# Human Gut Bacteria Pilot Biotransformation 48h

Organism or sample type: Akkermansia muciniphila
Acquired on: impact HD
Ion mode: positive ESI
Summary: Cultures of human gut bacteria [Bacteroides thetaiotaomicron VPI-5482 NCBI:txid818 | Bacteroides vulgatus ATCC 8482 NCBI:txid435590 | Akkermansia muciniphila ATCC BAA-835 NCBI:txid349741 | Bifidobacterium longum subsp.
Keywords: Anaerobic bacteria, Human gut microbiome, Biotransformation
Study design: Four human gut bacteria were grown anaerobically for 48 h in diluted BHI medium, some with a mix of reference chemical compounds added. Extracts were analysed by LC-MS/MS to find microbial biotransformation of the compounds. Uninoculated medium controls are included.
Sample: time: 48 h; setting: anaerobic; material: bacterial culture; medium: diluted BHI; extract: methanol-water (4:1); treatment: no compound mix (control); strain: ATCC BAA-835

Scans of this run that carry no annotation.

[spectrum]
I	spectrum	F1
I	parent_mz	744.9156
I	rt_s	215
         M/Z       I(rel)
    229.1558        1.000
    437.2034        0.724
    169.1343        0.658
    409.2104        0.527
    338.1366        0.437
    233.1275        0.269
    376.1937        0.216
    550.2879        0.175
    245.1162        0.140
    261.1241        0.140
    170.1370        0.129
    686.4014        0.116
    410.2209        0.112
     70.0666        0.112
    624.8718        0.110
    230.1545        0.106
    583.3231        0.102
    197.1276        0.099

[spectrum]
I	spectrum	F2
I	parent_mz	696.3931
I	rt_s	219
         M/Z       I(rel)
    245.1139        1.000
    200.1401        0.385
    583.3246        0.371
    455.2643        0.206
    342.1824        0.165
    246.1177        0.141
    638.3506        0.114
    584.3302        0.099
    427.2719        0.089
    622.0304        0.084
    472.2964        0.082
    228.1338        0.080
    197.1284        0.074
    486.2722        0.074
    296.1992        0.067
    227.1047        0.065
    169.1350        0.060
    183.1147        0.055

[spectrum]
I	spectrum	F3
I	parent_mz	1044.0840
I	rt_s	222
         M/Z       I(rel)
    245.1148        1.000
    344.1826        0.692
    827.4268        0.488
    583.3235        0.488
    828.4330        0.226
    246.1178        0.193
    926.4996        0.170
   1032.6052        0.146
    584.3296        0.138
    373.1746        0.131
    455.2619        0.129
    345.1875        0.121
    927.5032        0.100
    227.1013        0.096
    829.4457        0.092
    342.1818        0.080
    555.3391        0.070
    472.2420        0.068

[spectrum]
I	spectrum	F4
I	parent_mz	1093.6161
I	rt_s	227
         M/Z       I(rel)
    344.1832        1.000
    926.5007        0.487
    345.1852        0.195
    927.5078        0.191
    227.1067        0.182
    583.3274        0.166
    472.2426        0.150
    584.3269        0.133
    245.1159        0.129
    638.3527        0.105
    928.5050        0.086
   1032.6277        0.069
    455.2607        0.063
   1025.5665        0.062
    261.1075        0.060
    555.3171        0.057
    246.1144        0.056
    585.3300        0.052

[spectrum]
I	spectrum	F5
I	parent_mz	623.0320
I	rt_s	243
         M/Z       I(rel)
    623.0314        1.000
    540.0064        0.983
    477.9884        0.373
    558.0172        0.363
    475.9940        0.224
    393.9711        0.220
    455.9863        0.188
    413.9779        0.147
    415.9746        0.146
    541.0080        0.117
    331.9545        0.099
    351.9581        0.092
    289.9434        0.077
    353.9553        0.063
    457.9820        0.055
    395.9677        0.045

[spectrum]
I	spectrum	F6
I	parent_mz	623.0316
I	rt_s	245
         M/Z       I(rel)
    623.0333        1.000
    540.0068        0.972
    477.9901        0.378
    558.0176        0.341
    475.9943        0.250
    393.9708        0.200
    455.9889        0.174
    413.9779        0.150
    331.9547        0.121
    415.9739        0.109
    541.0095        0.097
    351.9597        0.091
    457.9843        0.062
    289.9437        0.056
    287.9503        0.054
    353.9554        0.049
    373.9633        0.046
    478.9830        0.041

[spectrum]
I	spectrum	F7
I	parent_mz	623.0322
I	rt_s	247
         M/Z       I(rel)
    623.0317        1.000
    540.0070        0.951
    477.9913        0.376
    558.0166        0.353
    475.9946        0.213
    393.9722        0.198
    455.9881        0.153
    415.9734        0.124
    413.9776        0.123
    331.9556        0.092
    541.0093        0.085
    351.9627        0.078
    289.9432        0.056
    457.9814        0.052
    353.9544        0.051
    329.9579        0.041

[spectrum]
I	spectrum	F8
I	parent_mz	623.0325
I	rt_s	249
         M/Z       I(rel)
    623.0316        1.000
    540.0059        0.902
    558.0154        0.341
    477.9896        0.323
    393.9712        0.206
    455.9886        0.173
    475.9942        0.158
    415.9741        0.132
    413.9775        0.124
    541.0106        0.097
    331.9547        0.094
    351.9589        0.057
    353.9539        0.049
    457.9860        0.048
    289.9438        0.045
    395.9676        0.043
    329.9590        0.040
    478.9887        0.040

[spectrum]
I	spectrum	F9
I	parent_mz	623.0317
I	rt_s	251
         M/Z       I(rel)
    623.0328        1.000
    540.0072        0.854
    477.9903        0.323
    558.0173        0.291
    475.9952        0.175
    393.9720        0.146
    455.9888        0.138
    415.9745        0.105
    413.9774        0.098
    541.0074        0.082
    331.9532        0.078
    351.9612        0.072
    289.9448        0.070
    457.9825        0.040
    478.9825        0.039

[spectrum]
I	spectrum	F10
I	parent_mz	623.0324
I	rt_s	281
         M/Z       I(rel)
    623.0316        1.000
    540.0055        0.887
    477.9896        0.315
    558.0168        0.311
    475.9930        0.204
    393.9720        0.167
    455.9878        0.164
    413.9770        0.121
    415.9707        0.105
    541.0068        0.091
    351.9603        0.071
    331.9540        0.071
    289.9424        0.062
    457.9852        0.046
    353.9563        0.045
    478.9906        0.043

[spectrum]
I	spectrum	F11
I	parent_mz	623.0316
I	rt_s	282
         M/Z       I(rel)
    540.0063        1.000
    623.0334        0.985
    558.0181        0.384
    477.9916        0.365
    393.9712        0.205
    475.9939        0.204
    455.9887        0.183
    415.9738        0.142
    413.9772        0.129
    541.0090        0.109
    331.9536        0.090
    351.9603        0.082
    457.9847        0.069
    289.9421        0.059
    353.9546        0.045

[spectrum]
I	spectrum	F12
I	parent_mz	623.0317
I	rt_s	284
         M/Z       I(rel)
    623.0322        1.000
    540.0056        0.983
    558.0170        0.379
    477.9892        0.373
    393.9714        0.209
    475.9923        0.198
    455.9873        0.197
    413.9772        0.152
    415.9733        0.127
    331.9557        0.116
    541.0079        0.108
    351.9593        0.091
    289.9421        0.067
    457.9817        0.060
    353.9579        0.053
    329.9591        0.043
    559.0170        0.043
    269.9381        0.042

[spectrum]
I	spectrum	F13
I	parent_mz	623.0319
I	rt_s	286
         M/Z       I(rel)
    540.0064        1.000
    623.0327        0.992
    477.9889        0.380
    558.0168        0.380
    475.9938        0.233
    455.9887        0.224
    393.9703        0.210
    415.9732        0.145
    413.9788        0.138
    331.9554        0.121
    541.0085        0.092
    289.9453        0.079
    351.9615        0.078
    291.9412        0.058
    353.9567        0.047
    457.9840        0.047
    395.9669        0.043
    478.9913        0.043

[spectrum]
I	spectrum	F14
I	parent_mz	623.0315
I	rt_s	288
         M/Z       I(rel)
    623.0325        1.000
    540.0067        0.921
    477.9900        0.400
    558.0182        0.313
    475.9930        0.227
    393.9717        0.215
    455.9878        0.197
    415.9733        0.136
    413.9772        0.129
    541.0107        0.103
    331.9539        0.099
    289.9423        0.079
    351.9601        0.071
    457.9876        0.058
    353.9562        0.045
    478.9913        0.043
    333.9511        0.041
    395.9658        0.040

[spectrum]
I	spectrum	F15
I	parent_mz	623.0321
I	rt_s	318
         M/Z       I(rel)
    540.0066        1.000
    623.0322        0.985
    477.9893        0.421
    558.0170        0.396
    475.9937        0.227
    393.9708        0.179
    455.9890        0.175
    331.9541        0.128
    415.9712        0.122
    413.9775        0.120
    541.0082        0.094
    351.9598        0.081
    457.9854        0.071
    289.9429        0.066
    291.9400        0.057
    373.9660        0.052
    353.9539        0.050
    395.9669        0.043

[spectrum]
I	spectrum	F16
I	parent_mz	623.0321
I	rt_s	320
         M/Z       I(rel)
    623.0324        1.000
    540.0063        0.975
    477.9893        0.395
    558.0174        0.373
    475.9930        0.219
    393.9716        0.201
    455.9885        0.177
    415.9726        0.138
    413.9778        0.125
    331.9544        0.117
    541.0096        0.110
    289.9447        0.073
    351.9595        0.070
    457.9883        0.067
    478.9868        0.047
    353.9563        0.042
    287.9474        0.042
    373.9641        0.042

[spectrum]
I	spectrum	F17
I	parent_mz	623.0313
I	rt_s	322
         M/Z       I(rel)
    540.0057        1.000
    623.0312        0.927
    477.9893        0.420
    558.0156        0.362
    393.9714        0.197
    475.9932        0.192
    455.9869        0.172
    413.9771        0.123
    541.0106        0.122
    415.9739        0.116
    331.9540        0.116
    351.9618        0.091
    457.9812        0.075
    289.9458        0.057
    287.9478        0.045
    353.9558        0.043

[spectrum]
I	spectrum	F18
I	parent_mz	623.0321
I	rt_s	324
         M/Z       I(rel)
    540.0062        1.000
    623.0331        0.923
    477.9895        0.403
    558.0170        0.398
    475.9927        0.214
    455.9874        0.210
    393.9735        0.204
    415.9729        0.164
    413.9776        0.122
    541.0060        0.109
    331.9557        0.091
    351.9609        0.079
    289.9456        0.075
    457.9849        0.053
    269.9362        0.047
    290.9272        0.044
    395.9676        0.044
    333.9532        0.043

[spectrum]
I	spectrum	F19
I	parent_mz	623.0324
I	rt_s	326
         M/Z       I(rel)
    540.0067        1.000
    623.0324        0.967
    477.9901        0.357
    558.0176        0.310
    475.9934        0.217
    393.9710        0.198
    455.9881        0.197
    413.9773        0.141
    415.9736        0.129
    541.0096        0.100
    331.9543        0.096
    351.9615        0.075
    289.9437        0.065
    457.9850        0.055
    395.9666        0.048
    287.9491        0.041
    559.0205        0.040
    125.9930        0.040

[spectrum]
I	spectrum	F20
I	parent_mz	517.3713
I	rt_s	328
         M/Z       I(rel)
    517.3713        1.000
    107.9699        0.089
    176.0669        0.044

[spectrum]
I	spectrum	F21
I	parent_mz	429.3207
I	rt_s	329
         M/Z       I(rel)
    429.3188        1.000
    324.3295        0.126

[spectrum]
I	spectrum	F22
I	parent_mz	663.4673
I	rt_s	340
         M/Z       I(rel)
    663.4681        1.000
    519.2608        0.315
    622.0333        0.069
    520.2676        0.058
    239.9890        0.052
    192.9390        0.051
    524.5080        0.046
    285.1439        0.045

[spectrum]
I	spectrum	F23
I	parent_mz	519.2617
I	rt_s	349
         M/Z       I(rel)
    519.2609        1.000
    107.9675        0.113
    176.0660        0.080
    363.1686        0.072
     80.9476        0.053
    307.1147        0.052

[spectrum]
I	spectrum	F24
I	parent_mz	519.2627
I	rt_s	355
         M/Z       I(rel)
    519.2634        1.000
    107.9676        0.109
    237.1143        0.053
    123.0426        0.051
    123.9402        0.050
    292.1230        0.049
    517.3445        0.049

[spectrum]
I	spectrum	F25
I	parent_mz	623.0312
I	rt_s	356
         M/Z       I(rel)
    623.0328        1.000
    540.0051        0.887
    477.9897        0.365
    558.0160        0.330
    475.9926        0.212
    455.9871        0.138
    393.9721        0.128
    415.9735        0.117
    413.9779        0.117
    541.0103        0.086
    331.9554        0.081
    289.9430        0.075
    351.9609        0.061
    457.9821        0.050
    478.9933        0.042
    291.9400        0.042

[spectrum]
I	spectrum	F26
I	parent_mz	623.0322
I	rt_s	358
         M/Z       I(rel)
    623.0317        1.000
    540.0069        0.872
    477.9893        0.324
    558.0164        0.321
    475.9941        0.215
    393.9717        0.184
    455.9865        0.145
    415.9727        0.120
    331.9538        0.110
    413.9785        0.106
    541.0095        0.100
    351.9630        0.061
    457.9859        0.056
    289.9460        0.050
    353.9557        0.045
    478.9867        0.042
    395.9655        0.040

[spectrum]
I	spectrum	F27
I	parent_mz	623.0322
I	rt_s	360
         M/Z       I(rel)
    540.0064        1.000
    623.0324        0.978
    477.9900        0.371
    558.0175        0.347
    475.9931        0.225
    393.9714        0.209
    455.9886        0.183
    415.9733        0.113
    413.9768        0.091
    331.9541        0.081
    541.0087        0.074
    289.9431        0.069
    351.9596        0.063
    457.9810        0.044
    291.9412        0.042
    353.9540        0.042
    269.9380        0.040

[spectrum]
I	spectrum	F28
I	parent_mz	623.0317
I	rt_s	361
         M/Z       I(rel)
    623.0320        1.000
    540.0054        0.966
    477.9906        0.393
    558.0170        0.310
    475.9940        0.230
    393.9712        0.191
    455.9888        0.162
    413.9780        0.151
    415.9731        0.140
    331.9538        0.103
    541.0113        0.091
    351.9600        0.066
    289.9435        0.064
    457.9823        0.061
    353.9560        0.049
    287.9508        0.046
    478.9901        0.043
    395.9670        0.043

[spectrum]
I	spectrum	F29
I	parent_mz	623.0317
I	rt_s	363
         M/Z       I(rel)
    623.0327        1.000
    540.0062        0.954
    477.9892        0.390
    558.0169        0.358
    475.9935        0.227
    455.9866        0.192
    393.9706        0.177
    413.9775        0.145
    415.9744        0.144
    331.9544        0.102
    541.0065        0.094
    351.9598        0.089
    353.9547        0.058
    457.9834        0.058
    289.9454        0.046
    395.9689        0.040

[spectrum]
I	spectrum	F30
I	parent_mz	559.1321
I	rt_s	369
         M/Z       I(rel)
    559.1332        1.000
    176.0645        0.066
    357.0617        0.062
    225.0440        0.060
    519.2617        0.055
    107.9703        0.054
    286.0087        0.044
    118.9808        0.043
    301.0645        0.040
    311.3005        0.040

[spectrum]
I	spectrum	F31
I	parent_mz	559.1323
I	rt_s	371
         M/Z       I(rel)
    559.1301        1.000
    301.2139        0.172
    107.9656        0.121
    357.0695        0.088
    299.0607        0.081
    223.0659        0.079
    184.8889        0.076
    301.0657        0.066
    557.2610        0.062
    307.1131        0.060
    123.0402        0.059
    176.0649        0.055
    519.2604        0.055

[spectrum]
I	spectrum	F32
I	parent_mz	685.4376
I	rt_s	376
         M/Z       I(rel)
    685.4337        1.000
    519.2603        0.202
    622.0281        0.171
    107.9663        0.081
    520.2700        0.072
    623.0396        0.055
    192.0270        0.045

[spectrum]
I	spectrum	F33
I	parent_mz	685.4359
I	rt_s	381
         M/Z       I(rel)
    685.4343        1.000
    622.0282        0.116
    519.2570        0.061
    184.8886        0.054
    176.0654        0.041
    137.0557        0.039
    191.0257        0.039
    196.9931        0.039
    269.8699        0.038

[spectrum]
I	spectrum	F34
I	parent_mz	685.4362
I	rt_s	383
         M/Z       I(rel)
    685.4368        1.000
    622.0266        0.097
    519.2673        0.073
    197.0812        0.055
    107.9662        0.040
    623.0540        0.040

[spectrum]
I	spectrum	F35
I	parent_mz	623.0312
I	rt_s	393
         M/Z       I(rel)
    540.0064        1.000
    623.0312        0.959
    477.9891        0.401
    558.0168        0.333
    475.9937        0.244
    393.9706        0.227
    455.9854        0.182
    415.9742        0.159
    413.9777        0.145
    331.9534        0.121
    541.0090        0.100
    351.9609        0.068
    289.9441        0.068
    457.9848        0.055
    269.9378        0.050
    353.9579        0.041
    559.0179        0.041

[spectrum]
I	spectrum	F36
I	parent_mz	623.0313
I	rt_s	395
         M/Z       I(rel)
    623.0320        1.000
    540.0058        0.917
    558.0175        0.355
    477.9895        0.351
    455.9877        0.201
    475.9936        0.191
    393.9713        0.178
    413.9769        0.144
    415.9712        0.123
    331.9546        0.099
    541.0101        0.095
    289.9446        0.072
    351.9616        0.064
    329.9585        0.055
    353.9563        0.049
    457.9833        0.046

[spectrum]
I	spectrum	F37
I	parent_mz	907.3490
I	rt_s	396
         M/Z       I(rel)
    907.3503        1.000
    886.3611        0.066
    196.9953        0.041
    259.1669        0.041
    107.9646        0.038
    247.1709        0.037
    293.0944        0.031

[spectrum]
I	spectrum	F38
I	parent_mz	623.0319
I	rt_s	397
         M/Z       I(rel)
    623.0317        1.000
    540.0074        0.954
    477.9900        0.340
    558.0162        0.298
    393.9713        0.205
    475.9947        0.199
    455.9873        0.158
    415.9743        0.139
    413.9766        0.134
    541.0121        0.086
    331.9554        0.080
    351.9617        0.062
    287.9480        0.052
    457.9859        0.050
    289.9431        0.045
    478.9933        0.042
    290.9292        0.041
    559.0232        0.040

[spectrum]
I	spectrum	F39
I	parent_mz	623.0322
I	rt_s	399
         M/Z       I(rel)
    623.0321        1.000
    540.0058        0.858
    477.9911        0.314
    558.0164        0.272
    393.9697        0.188
    475.9956        0.181
    455.9886        0.152
    413.9752        0.131
    415.9755        0.121
    331.9554        0.106
    541.0098        0.103
    351.9644        0.070
    291.9386        0.055
    289.9419        0.054
    457.9829        0.052
    478.9945        0.044

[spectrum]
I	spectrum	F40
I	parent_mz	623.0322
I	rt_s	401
         M/Z       I(rel)
    540.0068        1.000
    623.0325        0.986
    477.9893        0.371
    558.0150        0.336
    393.9727        0.203
    455.9871        0.191
    475.9931        0.172
    413.9762        0.170
    415.9706        0.145
    331.9556        0.111
    541.0098        0.110
    351.9605        0.102
    289.9448        0.057
    457.9880        0.057
    353.9585        0.051
    125.9928        0.045
    395.9647        0.045
    602.0212        0.042

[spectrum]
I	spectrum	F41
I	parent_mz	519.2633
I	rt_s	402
         M/Z       I(rel)
    519.2607        1.000
    149.0240        0.063
    184.8933        0.062
    517.3015        0.062
    107.9677        0.059
    132.1030        0.058
    417.2567        0.052
    517.4752        0.043
    123.0432        0.039
    148.0612        0.037
    209.0773        0.033
    204.9765        0.032
    181.0861        0.032
    351.1320        0.030

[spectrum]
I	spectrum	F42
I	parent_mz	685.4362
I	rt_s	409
         M/Z       I(rel)
    685.4368        1.000
    107.9682        0.021
    355.0748        0.020
    284.8138        0.014
    301.0768        0.013
    162.9066        0.011
    519.2662        0.011
    357.0667        0.011

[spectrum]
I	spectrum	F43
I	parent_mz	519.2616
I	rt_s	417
         M/Z       I(rel)
    519.2629        1.000
    517.3713        0.058
    184.8887        0.057
    107.9660        0.041
    181.0808        0.024

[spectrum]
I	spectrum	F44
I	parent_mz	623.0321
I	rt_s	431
         M/Z       I(rel)
    540.0070        1.000
    623.0319        0.897
    558.0164        0.382
    477.9913        0.345
    393.9707        0.186
    455.9866        0.174
    475.9966        0.167
    415.9748        0.146
    413.9771        0.120
    541.0093        0.093
    351.9624        0.079
    331.9563        0.079
    457.9826        0.055
    373.9635        0.044
    291.9408        0.042
    395.9713        0.042

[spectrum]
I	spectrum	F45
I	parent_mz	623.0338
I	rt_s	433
         M/Z       I(rel)
    623.0316        1.000
    540.0064        0.980
    477.9899        0.358
    558.0161        0.349
    475.9951        0.230
    393.9712        0.201
    331.9541        0.166
    455.9877        0.163
    415.9719        0.138
    413.9777        0.132
    541.0087        0.124
    457.9817        0.081
    351.9587        0.073
    411.9792        0.065
    290.9289        0.059
    287.9485        0.052
    289.9483        0.050
    274.9341        0.043

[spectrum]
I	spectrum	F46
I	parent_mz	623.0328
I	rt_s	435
         M/Z       I(rel)
    623.0333        1.000
    540.0046        0.893
    558.0161        0.438
    477.9901        0.398
    475.9937        0.194
    393.9688        0.190
    413.9777        0.140
    455.9859        0.136
    415.9737        0.113
    541.0094        0.076
    289.9438        0.075
    353.9553        0.066
    331.9534        0.064
    351.9589        0.057
    457.9809        0.050
    204.9734        0.043
    107.9662        0.042
    395.9652        0.040

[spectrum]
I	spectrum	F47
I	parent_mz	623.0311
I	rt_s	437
         M/Z       I(rel)
    623.0328        1.000
    540.0067        0.934
    477.9872        0.337
    558.0192        0.314
    475.9938        0.202
    393.9704        0.174
    455.9883        0.144
    415.9741        0.142
    331.9554        0.125
    351.9595        0.096
    413.9796        0.089
    541.0131        0.065
    329.9582        0.056
    457.9887        0.053
    269.9418        0.050
    311.9453        0.049
    391.9742        0.047
    290.9276        0.044

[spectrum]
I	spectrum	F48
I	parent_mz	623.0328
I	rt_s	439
         M/Z       I(rel)
    623.0320        1.000
    540.0052        0.993
    558.0162        0.374
    477.9883        0.367
    475.9935        0.273
    393.9716        0.203
    455.9857        0.175
    413.9723        0.128
    415.9733        0.126
    351.9609        0.117
    541.0091        0.097
    289.9429        0.064
    457.9837        0.051
    391.9786        0.048
    107.9663        0.047
    287.9475        0.046
    331.9570        0.044
    269.9344        0.043

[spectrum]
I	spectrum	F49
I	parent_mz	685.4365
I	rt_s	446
         M/Z       I(rel)
    685.4366        1.000
    685.5665        0.005

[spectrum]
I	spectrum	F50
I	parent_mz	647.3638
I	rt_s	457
         M/Z       I(rel)
    647.3627        1.000
    107.9669        0.080
    184.8873        0.070
    645.4915        0.046
    608.4250        0.036
    645.5479        0.035
    242.8470        0.034
    196.9960        0.033

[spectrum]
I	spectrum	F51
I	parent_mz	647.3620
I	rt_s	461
         M/Z       I(rel)
    647.3637        1.000
    107.9675        0.022
    137.0614        0.017
    608.4266        0.014
    645.4792        0.014
    176.0659        0.014
    196.9953        0.013
    295.1519        0.012
    197.0790        0.011
    184.8870        0.011
    645.5806        0.011
    529.3552        0.010
    161.0299        0.010

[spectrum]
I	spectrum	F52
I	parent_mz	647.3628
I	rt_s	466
         M/Z       I(rel)
    647.3661        1.000
    608.4214        0.174
    123.0417        0.071
    176.0684        0.054
    609.4335        0.047
    645.5498        0.042
    137.0633        0.039
    209.0807        0.039
    335.0812        0.039
    374.2034        0.036
    587.5464        0.035

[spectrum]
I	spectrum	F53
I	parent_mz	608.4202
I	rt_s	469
         M/Z       I(rel)
    608.4225        1.000
    176.0666        0.047
    196.9978        0.030
    605.3796        0.030
    295.1499        0.021
    605.4384        0.020
    137.0559        0.020
    193.0847        0.019
    195.0997        0.017
    181.0840        0.017
    521.2732        0.016
    357.1535        0.016
    123.0438        0.016
    299.1309        0.016
    407.2333        0.016

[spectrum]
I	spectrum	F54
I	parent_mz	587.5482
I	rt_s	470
         M/Z       I(rel)
    587.5478        1.000
    565.9026        0.061
    585.4580        0.055
    474.3134        0.043
    585.5116        0.040
    579.9315        0.037
    184.8898        0.035
    530.3812        0.025
    566.9066        0.025
    558.0177        0.024
    269.8665        0.022
    585.3958        0.022
    233.0541        0.022
    196.9969        0.022
    211.0924        0.021
    223.0983        0.021
    204.9179        0.020
    323.1502        0.020

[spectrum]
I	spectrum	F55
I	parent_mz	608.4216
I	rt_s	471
         M/Z       I(rel)
    608.4218        1.000
    175.0362        0.036
    107.9676        0.032
    176.0673        0.030
    162.0493        0.026
    520.2650        0.023
    184.8894        0.023
    196.9960        0.023
    295.1522        0.023
    547.8998        0.018
    605.3073        0.016
    209.0841        0.016
    269.1420        0.016
    237.1133        0.016
    407.2514        0.015

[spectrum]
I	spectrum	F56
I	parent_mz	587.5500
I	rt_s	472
         M/Z       I(rel)
    587.5482        1.000
    107.9679        0.065
    585.4343        0.062
    579.9274        0.057
    580.9315        0.049
    355.9295        0.045
    318.9161        0.041
    519.2699        0.038
    419.9744        0.036
    181.0819        0.035
    565.9157        0.034
    323.1618        0.033
    237.1121        0.032
    585.5251        0.032
    184.8896        0.031
    337.1043        0.030
    176.0661        0.029
    475.3357        0.029

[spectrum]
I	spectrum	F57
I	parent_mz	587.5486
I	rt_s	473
         M/Z       I(rel)
    587.5499        1.000
    565.9003        0.069
    585.4569        0.063
    223.0963        0.046
    579.9301        0.044
    585.5267        0.041
    316.9268        0.040
    580.9276        0.035
    237.1085        0.034
    439.0355        0.033
    318.9138        0.032
    356.9365        0.031
    519.2575        0.030
    193.0856        0.026
    107.9659        0.025
    153.0522        0.023
    197.0769        0.023

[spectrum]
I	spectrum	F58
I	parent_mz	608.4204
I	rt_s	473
         M/Z       I(rel)
    608.4191        1.000
    176.0652        0.124
    235.1339        0.097
    184.8887        0.095
    197.0799        0.063
    107.9689        0.062
    605.4260        0.061
    563.9147        0.060
    123.0441        0.057
    165.0862        0.056
    521.2695        0.047
    185.8925        0.045

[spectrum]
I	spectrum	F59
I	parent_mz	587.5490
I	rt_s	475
         M/Z       I(rel)
    587.5475        1.000
    585.4486        0.120
    579.9228        0.060
    519.2628        0.059
    585.5339        0.051
    107.9661        0.046
    237.1086        0.041
    580.9287        0.038
    563.9252        0.037
    255.1229        0.027
    330.1610        0.024
    355.9339        0.024
    176.0646        0.024
    275.0894        0.023
    238.9940        0.023
    543.9041        0.023

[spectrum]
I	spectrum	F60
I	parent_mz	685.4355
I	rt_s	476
         M/Z       I(rel)
    685.4357        1.000
